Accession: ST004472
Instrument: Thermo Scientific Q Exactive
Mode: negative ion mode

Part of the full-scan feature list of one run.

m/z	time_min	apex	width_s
353.987	7.49	5.5e5	30
408.988	7.49	4.7e5	29
140.976	7.51	9.1e6	32
142.973	7.51	8.6e6	30
195.976	7.51	7.6e6	33
70.946	7.51	6.2e6	33
193.979	7.51	5.7e6	34
87.972	7.51	5.2e6	30
329.483	7.51	1.8e6	32
301.983	7.51	1.8e6	30
123.949	7.51	1.6e6	30
354.986	7.51	1.5e6	30
355.984	7.51	1.4e6	30
106.923	7.51	1.0e6	30
74.940	7.51	8.7e5	33
72.943	7.54	4.5e6	33
197.973	7.54	3.8e6	34
144.970	7.54	3.0e6	30
356.983	7.54	1.6e6	30
303.980	7.54	1.6e6	30
462.989	7.54	1.1e6	30
357.981	7.54	8.1e5	30
358.980	7.54	6.1e5	30
305.977	7.54	5.8e5	30
383.485	7.54	5.8e5	29
127.943	7.54	5.7e5	30
499.656	7.54	5.3e5	29
498.990	7.54	5.1e5	29
461.991	7.54	5.1e5	30
515.992	7.54	5.0e5	29
384.483	7.56	4.4e5	29
101.024	7.61	1.4e6	9
103.040	7.61	1.1e6	10
92.928	7.66	1.5e6	62
73.029	7.66	1.0e6	84
94.925	7.66	9.6e5	63
125.899	7.68	2.7e6	7
218.093	7.68	4.7e5	42
279.039	7.70	2.3e6	7
190.037	7.70	1.1e6	27
330.919	7.70	4.8e5	19
219.037	7.73	1.2e7	20
134.894	7.73	2.5e6	84
234.048	7.73	2.4e6	14
136.051	7.73	9.3e5	26
205.050	7.73	8.6e5	38
236.045	7.73	8.1e5	13
136.891	7.73	8.0e5	83
90.019	7.73	6.5e5	29
155.911	7.73	5.8e5	10
243.081	7.73	5.4e5	23
134.047	7.73	5.0e5	83
195.088	7.73	4.5e5	9
182.930	7.75	1.1e6	13
92.034	7.75	4.7e5	29
114.936	7.78	2.2e6	67
126.905	7.78	2.0e6	12
183.060	7.78	1.2e6	26
118.041	7.78	1.1e6	28
218.034	7.78	1.0e6	20
154.062	7.78	5.6e5	26
173.004	7.78	4.9e5	50
168.066	7.80	1.6e6	16
209.949	7.80	1.2e6	16
167.836	7.82	6.1e5	23
142.051	7.87	1.4e6	12
169.833	7.87	5.6e5	23
98.061	7.87	5.2e5	12
208.934	7.92	8.5e5	51
246.056	7.94	8.0e5	48
157.036	8.07	5.8e5	9
125.900	8.19	2.5e6	58
179.038	8.19	6.5e5	76
205.098	8.21	1.4e6	9
171.114	8.60	2.5e6	9
144.103	8.63	4.9e5	13
89.024	8.65	6.8e6	40
103.040	8.68	1.3e7	10
119.947	8.75	5.5e5	79
171.114	8.85	1.4e6	10
203.082	8.94	2.2e7	11
116.928	8.94	6.2e5	38
116.050	8.94	6.2e5	13
261.041	8.94	6.0e5	13
157.123	8.94	4.7e5	328
83.025	8.97	5.8e5	106
164.071	9.01	2.1e8	16
147.045	9.01	8.1e6	17
165.069	9.01	7.3e5	17
260.059	9.01	7.1e5	16
329.150	9.01	6.3e5	11
125.900	9.04	2.2e6	18
246.074	9.04	1.6e6	21
127.897	9.04	9.1e5	34
351.132	9.04	8.3e5	13
222.030	9.04	6.4e5	17
73.029	9.04	6.0e5	25
119.947	9.04	5.1e5	34
114.936	9.06	1.9e6	14
164.138	9.08	2.1e6	16
123.902	9.11	5.9e6	97
126.905	9.11	1.7e6	18
124.984	9.13	5.7e5	10
267.094	9.13	4.6e5	10
281.099	9.30	6.8e6	20
437.213	9.30	5.1e6	9
254.080	9.30	3.8e6	20
218.205	9.30	7.7e5	17
88.040	9.30	5.3e5	9
276.062	9.30	4.4e5	13
322.077	9.32	5.0e5	21
134.047	9.32	4.6e5	41
218.103	9.46	8.3e7	20
94.980	9.46	2.0e6	65
146.082	9.46	9.8e5	20
116.928	9.46	6.6e5	14
88.040	9.46	5.5e5	10
130.087	9.48	4.7e8	14
212.090	9.48	2.5e6	18
131.084	9.48	1.7e6	14
226.075	9.48	1.5e6	15
261.182	9.48	1.2e6	11
357.109	9.48	7.9e5	14
223.798	9.48	4.4e5	14
119.017	9.51	2.3e6	60
283.164	9.51	1.6e6	12
218.001	9.51	8.9e5	11
212.834	9.51	5.8e5	15
214.833	9.51	5.4e5	17
221.800	9.51	5.0e5	14
359.150	9.51	4.7e5	11
190.037	9.53	4.1e6	49
293.176	9.53	1.7e6	24
288.076	9.53	1.1e6	20
130.134	9.58	4.6e6	10
255.233	9.58	5.0e5	322
116.934	9.72	5.3e5	31
125.900	9.79	2.1e6	37
160.061	9.79	9.5e5	14
172.957	9.79	5.3e5	52
157.098	9.79	4.7e5	13
105.989	9.81	4.6e5	141
121.029	9.84	2.2e6	270
126.905	9.88	1.6e6	30
169.098	9.98	1.9e6	10
288.076	9.98	1.3e6	18
250.111	9.98	1.2e6	14
134.866	9.98	6.9e5	22
130.087	10.00	4.9e8	15
226.075	10.00	3.3e6	12
268.122	10.00	3.2e6	14
212.090	10.00	2.5e6	18
132.867	10.00	1.8e6	21
125.899	10.00	1.6e6	20
131.084	10.00	1.6e6	15
261.182	10.00	1.4e6	10
283.164	10.00	1.2e6	11
359.150	10.00	5.4e5	11
134.864	10.02	1.1e6	20
136.863	10.02	5.0e5	21
114.936	10.05	1.3e6	39
130.134	10.07	4.4e6	7
119.947	10.07	5.1e5	100
272.099	10.07	4.9e5	18
146.908	10.07	4.6e5	65
130.040	10.12	4.0e6	8
130.134	10.14	3.5e6	7
126.905	10.16	1.4e6	21
148.043	10.28	2.1e7	19
230.046	10.33	4.9e5	36
125.900	10.35	2.6e6	54
126.905	10.54	1.2e6	17
114.936	10.67	7.6e5	13
105.989	10.71	4.9e5	104
180.066	11.03	3.3e7	17
146.966	11.03	3.8e6	27
262.069	11.03	9.0e5	24
383.122	11.03	6.8e5	11
265.044	11.03	4.8e5	13
128.035	11.18	7.9e5	17
217.003	11.25	1.1e7	44
141.017	11.25	8.9e6	113
201.025	11.25	3.3e6	45
174.992	11.32	1.3e6	65
116.031	11.32	4.6e5	6
174.104	11.34	8.2e5	7
298.160	11.37	8.0e6	8
199.969	11.37	5.0e6	8
196.061	11.37	4.9e6	8
361.156	11.37	2.1e6	8
297.157	11.37	6.4e5	7
259.057	11.37	5.5e5	7
144.030	11.37	5.2e5	11
357.109	11.39	2.7e6	10
124.007	11.39	1.9e6	7
400.111	11.39	1.9e6	11
125.899	11.41	1.3e6	13
116.071	11.44	2.5e8	13
114.936	11.44	1.6e6	34
117.068	11.44	8.3e5	14
316.116	11.46	1.3e6	8
198.074	11.46	1.2e6	16
212.059	11.46	6.0e5	13
116.032	11.48	3.9e6	14
293.176	11.48	1.9e6	20
134.894	11.48	1.6e6	27
116.934	11.48	6.5e5	33
136.891	11.48	5.3e5	27
126.905	11.55	2.5e6	41
208.934	11.55	4.4e5	23
235.953	11.65	6.4e5	29
172.958	11.65	4.8e5	29
194.905	11.67	7.3e5	30
83.025	11.70	7.6e5	140
284.144	11.80	8.9e5	16
248.071	11.91	1.9e7	32
247.068	11.91	1.6e6	32
302.155	11.91	1.0e6	20
74.999	11.91	9.8e5	6
148.051	11.91	7.5e5	7
92.062	11.91	5.4e5	6
122.045	11.94	1.1e6	6
72.993	11.94	5.1e5	10
114.936	11.96	6.8e5	17
74.003	11.96	5.1e5	6
220.049	12.01	4.6e6	28
184.995	12.01	2.9e6	8
92.006	12.01	1.1e6	13
244.974	12.01	9.5e5	13
220.948	12.01	6.4e5	25
259.076	12.01	6.4e5	29
118.000	12.01	4.9e5	19
76.039	12.03	5.0e5	10
366.150	12.05	1.8e6	24
123.902	12.05	1.1e6	8
327.100	12.05	6.3e5	28
74.044	12.05	6.0e5	22
120.057	12.05	4.6e5	19
118.082	12.05	4.4e5	20
221.053	12.08	5.5e7	27
222.046	12.08	1.6e6	27
185.076	12.10	2.9e8	19
245.097	12.10	1.1e8	19
92.034	12.10	7.5e7	19
74.023	12.10	3.6e7	19
118.041	12.10	3.5e7	19
123.048	12.10	3.3e7	19
167.065	12.10	3.2e7	19
371.159	12.10	3.0e7	17
184.073	12.10	2.3e7	19
105.038	12.10	2.2e7	21
149.055	12.10	2.0e7	19
136.051	12.10	8.6e6	19
244.094	12.10	8.5e6	18
154.062	12.10	6.3e6	19
90.019	12.10	5.0e6	21
370.156	12.10	4.3e6	17
89.043	12.10	3.9e6	19
100.030	12.10	2.6e6	18
117.038	12.10	2.4e6	18
246.100	12.10	2.1e6	19
122.045	12.10	1.8e6	15
73.020	12.10	1.6e6	18
104.034	12.10	1.1e6	21
87.027	12.10	1.1e6	18
179.056	12.10	8.3e5	19
231.081	12.10	8.2e5	18
431.180	12.10	8.1e5	15
76.039	12.10	7.8e5	10
186.080	12.10	6.6e5	18
103.022	12.10	5.7e5	15
102.046	12.10	4.7e5	11
309.132	12.10	4.5e5	17
91.031	12.12	3.0e6	19
166.062	12.12	2.6e6	19
74.999	12.12	2.1e6	17
131.044	12.12	1.7e6	19
183.069	12.12	1.6e6	22
148.051	12.12	1.6e6	17
135.048	12.15	5.8e5	18
92.062	12.17	1.1e6	11
245.218	12.17	1.0e6	11
565.228	12.19	1.0e6	28
379.145	12.24	1.3e7	28
378.149	12.26	3.1e6	28
378.142	12.26	2.1e6	28
73.029	12.26	4.7e5	158
377.145	12.26	4.5e5	28
265.083	12.33	9.9e5	9
222.134	12.36	7.2e5	26
265.083	12.70	6.5e5	25
115.051	12.82	7.5e5	9
105.989	13.04	5.1e5	107
235.953	13.14	8.7e5	74
359.125	13.22	5.4e5	9
83.025	13.24	8.6e5	146
304.134	13.26	1.6e6	20
259.091	13.26	1.4e6	22
203.028	13.26	1.0e6	23
200.054	13.26	7.8e5	29
146.966	13.29	1.9e6	73
119.054	13.29	1.5e6	24
118.051	13.31	3.3e7	24
131.035	13.31	6.0e5	21
72.009	13.33	7.7e5	36
127.897	13.33	5.6e5	50
217.003	13.36	4.3e6	74
123.902	13.36	3.7e6	51
164.038	13.36	2.4e6	16
125.900	13.36	2.2e6	23
201.025	13.36	1.7e6	73
286.124	13.36	1.4e6	9
292.016	13.36	1.3e6	24
117.019	13.36	9.2e5	10
334.063	13.36	4.8e5	22
118.010	13.38	5.0e5	14
174.992	13.43	9.5e5	103
172.958	13.48	6.5e5	81
74.024	13.50	6.0e6	14
103.003	13.50	1.7e6	11
145.062	13.55	1.3e6	11
146.046	13.60	1.4e6	10
278.000	13.64	9.4e5	43
115.921	13.67	1.2e6	20
219.562	13.67	1.2e6	7
440.132	13.67	1.1e6	7
104.035	13.69	1.2e7	16
300.193	13.72	5.0e5	16
236.952	13.76	3.0e6	20
416.144	13.76	4.5e5	17
194.906	13.81	1.4e7	18
116.928	13.81	1.2e7	28
195.905	13.81	2.4e6	18
272.883	13.81	1.7e6	17
117.928	13.81	1.4e6	28
99.926	13.81	9.3e5	18
192.911	13.81	7.4e5	18
114.934	13.83	6.2e5	28
134.894	13.86	7.4e6	24
136.891	13.86	2.3e6	24
135.894	13.86	8.2e5	24
226.830	13.86	6.6e5	10
96.960	13.88	9.0e7	8
194.927	13.88	2.7e7	7
259.839	13.88	7.6e6	7
196.885	13.88	5.0e6	8
174.937	13.88	3.5e6	8
75.008	13.88	2.4e6	121
121.029	13.88	2.0e6	157
216.909	13.88	1.5e6	8
179.882	13.88	1.3e6	7
260.839	13.88	9.4e5	6
97.959	13.88	6.9e5	8
261.835	13.88	6.0e5	6
197.885	13.88	5.6e5	7
195.926	13.88	4.6e5	6
115.040	13.90	5.5e5	161
294.831	13.93	1.5e6	10
216.853	13.93	1.2e6	10
99.926	13.93	8.3e5	10
270.925	13.93	5.3e5	6
194.906	13.95	1.8e7	6
195.905	13.95	2.9e6	6
272.883	13.95	2.5e6	6
236.952	13.95	2.4e6	7
192.911	13.95	8.6e5	6
273.883	13.95	5.0e5	6
196.902	13.95	4.8e5	6
284.098	14.02	6.0e5	7
179.056	14.05	3.8e6	9
239.077	14.05	3.1e6	9
98.972	14.05	6.7e5	30
158.970	14.05	6.2e5	6
125.900	14.09	9.6e5	60
158.970	14.14	1.1e6	6
202.012	14.14	4.9e5	17
156.990	14.17	1.3e8	16
254.967	14.17	3.7e6	11
294.903	14.17	1.9e6	11
352.944	14.17	1.7e6	9
158.939	14.17	1.4e6	11
310.934	14.17	1.1e6	10
413.170	14.17	9.5e5	11
392.880	14.17	6.8e5	9
142.975	14.17	5.9e5	16
252.892	14.17	5.9e5	14
137.996	14.17	4.9e5	17
408.911	14.17	4.6e5	9
353.149	14.19	9.9e5	11
114.980	14.19	8.3e5	20
156.928	14.21	1.7e6	14
157.053	14.21	1.3e6	10
276.972	14.24	7.7e5	22
114.936	14.28	2.3e6	89
156.929	14.28	6.0e5	13
239.016	14.36	2.2e6	26
134.894	14.36	1.2e6	19
154.062	14.43	3.6e6	27
94.980	14.48	2.2e6	41
126.905	14.57	4.9e6	24
